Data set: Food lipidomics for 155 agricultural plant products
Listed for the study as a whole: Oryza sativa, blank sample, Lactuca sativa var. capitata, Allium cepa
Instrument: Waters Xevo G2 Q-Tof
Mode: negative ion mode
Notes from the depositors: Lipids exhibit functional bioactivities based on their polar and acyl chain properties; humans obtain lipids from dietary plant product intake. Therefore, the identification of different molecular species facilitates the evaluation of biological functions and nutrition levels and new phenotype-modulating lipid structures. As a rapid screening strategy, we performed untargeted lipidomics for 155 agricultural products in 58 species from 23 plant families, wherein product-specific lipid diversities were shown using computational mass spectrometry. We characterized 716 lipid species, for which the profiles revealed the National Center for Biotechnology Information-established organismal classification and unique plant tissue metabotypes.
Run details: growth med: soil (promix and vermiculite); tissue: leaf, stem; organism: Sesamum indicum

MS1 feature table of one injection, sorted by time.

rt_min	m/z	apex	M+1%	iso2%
1.77	279.906	2.1e2	-	-
1.77	159.978	2.0e2	-	-
1.78	518.357	4.3e2	-	-
1.79	106.041	1.4e2	-	-
1.79	716.419	1.2e2	-	-
1.82	200.859	1.3e2	-	-
1.83	221.842	4.1e2	-	-
1.83	144.881	2.8e2	-	-
1.83	608.336	2.4e2	-	-
1.84	770.448	1.6e2	-	-
1.85	320.715	2.5e2	-	-
1.85	134.039	1.4e2	-	-
1.85	324.708	1.4e2	-	-
1.86	142.882	1.7e2	-	-
1.86	109.040	5.1e2	-	-
1.86	121.042	3.2e2	-	-
1.86	180.838	5.5e2	-	-
1.87	223.838	1.4e2	-	-
1.87	621.180	1.3e2	-	-
1.88	158.973	5.7e2	-	-
1.88	219.851	4.6e2	-	-
1.88	195.810	3.6e2	-	-
1.88	279.903	1.9e2	-	-
1.89	137.006	1.8e2	-	-
1.90	121.037	2.5e2	-	-
1.90	477.105	2.2e2	-	-
1.90	683.384	1.7e2	-	-
1.91	320.719	5.0e2	-	-
1.91	261.890	2.5e2	-	-
1.91	136.053	1.9e2	-	-
1.91	471.350	5.1e2	-	-
1.91	757.424	1.3e2	-	-
1.92	111.006	4.1e2	-	-
1.92	1121.529	2.6e2	-	-
1.92	144.921	2.5e2	-	-
1.92	130.042	2.2e2	-	-
1.92	221.842	4.1e2	-	-
1.92	472.342	2.1e2	-	-
1.92	841.856	2.0e2	-	-
1.93	197.808	4.5e2	-	-
1.93	195.813	4.8e2	-	-
1.93	199.805	2.7e2	-	-
1.93	279.910	1.9e2	-	-
1.93	485.279	1.7e2	-	-
1.94	530.242	2.9e2	-	-
1.94	633.377	2.8e2	-	-
1.94	133.015	2.0e2	-	-
1.94	148.053	1.9e2	-	-
1.94	487.149	1.5e2	-	-
1.94	118.924	1.4e2	-	-
1.94	107.024	1.2e2	-	-
1.95	767.432	4.8e2	-	-
1.95	1121.511	3.6e2	-	-
1.95	141.867	1.2e2	-	-
1.95	134.034	2.0e2	-	-
1.95	658.414	5.4e2	-	-
1.96	784.411	2.8e2	-	-
1.96	531.258	1.9e2	-	-
1.97	169.873	1.5e2	-	-
1.97	182.834	1.3e2	-	-
1.97	759.404	1.2e2	-	-
1.97	102.933	2.1e2	-	-
1.98	722.406	4.1e2	-	-
1.98	225.800	2.0e2	-	-
1.98	107.027	1.4e2	-	-
1.98	785.419	1.4e2	-	-
1.98	767.422	3.2e2	-	-
1.98	255.823	3.2e2	-	-
1.98	452.284	2.0e2	-	-
1.98	197.806	5.9e2	-	-
1.98	142.883	2.0e2	-	-
1.98	115.919	1.4e2	-	-
1.99	530.246	5.7e2	70	-
1.99	721.418	4.4e2	-	-
1.99	322.712	4.3e2	-	-
1.99	200.856	1.8e2	-	-
1.99	1121.526	4.0e2	-	-
1.99	162.840	3.8e2	-	-
2.00	261.892	1.9e2	-	-
2.01	199.807	1.7e2	-	-
2.01	144.925	1.8e2	-	-
2.01	782.464	3.0e2	-	-
2.02	142.880	2.1e2	-	-
2.02	144.921	2.7e2	-	-
2.02	736.431	2.3e2	-	-
2.02	318.718	1.4e2	-	-
2.02	632.395	1.3e2	-	-
2.03	784.479	3.0e2	-	-
2.03	107.023	1.8e2	-	-
2.03	199.800	3.6e2	-	-
2.04	136.050	2.8e2	-	-
2.04	119.027	1.7e2	-	-
2.04	162.838	2.6e2	-	-
2.04	261.894	2.2e2	-	-
2.04	136.047	1.8e2	-	-
2.05	746.446	3.7e2	-	-
2.06	713.408	4.9e2	47	-
2.06	162.842	1.4e2	-	-
2.06	257.816	5.0e2	-	-
2.06	718.425	5.0e2	-	-
